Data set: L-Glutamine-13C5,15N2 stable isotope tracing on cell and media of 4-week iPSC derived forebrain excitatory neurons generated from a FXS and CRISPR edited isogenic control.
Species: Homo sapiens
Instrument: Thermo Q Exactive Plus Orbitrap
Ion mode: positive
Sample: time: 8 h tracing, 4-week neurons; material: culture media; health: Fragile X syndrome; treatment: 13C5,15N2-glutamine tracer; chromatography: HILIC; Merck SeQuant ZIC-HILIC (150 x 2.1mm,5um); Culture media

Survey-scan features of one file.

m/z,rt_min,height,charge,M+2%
508.003,9.84,5.3e6,1,4
265.112,9.86,4.8e6,1,5
122.072,9.88,1.7e6,1,-
88.076,9.91,5.0e6,-,-
171.149,9.96,3.4e6,-,-
136.062,10.05,3.5e6,1,-
171.149,10.08,3.5e6,-,-
116.071,10.13,2.4e6,-,-
222.116,10.15,5.4e6,-,-
305.098,10.17,3.8e7,1,2
350.156,10.17,2.5e7,1,2
148.061,10.17,1.4e7,1,1
130.050,10.17,2.9e6,1,-
287.087,10.17,1.4e6,1,-
327.080,10.20,8.4e6,1,2
631.171,10.20,2.4e6,1,9
84.045,10.20,2.0e6,1,-
343.054,10.20,1.4e6,1,6
88.076,10.25,5.7e6,-,-
267.174,10.25,1.2e6,1,-
116.071,10.29,2.4e6,-,-
130.159,10.29,1.6e6,-,-
74.097,10.32,8.8e6,-,-
171.149,10.32,3.5e6,-,-
242.642,10.39,9.9e5,2,-
171.149,10.42,3.5e6,-,-
111.092,10.56,2.0e6,-,-
88.076,10.61,5.4e6,-,-
74.097,10.63,8.1e6,-,-
116.071,10.63,2.4e6,-,-
184.073,10.68,2.8e6,-,-
618.177,10.68,2.3e6,-,-
613.160,10.71,6.2e6,1,26
619.175,10.71,1.7e6,1,14
616.170,10.71,1.4e6,1,-
74.097,11.02,7.8e6,-,-
116.071,11.07,2.4e6,-,-
171.149,11.09,3.5e6,-,-
123.056,11.09,2.3e6,-,-
189.160,11.24,1.1e6,1,-
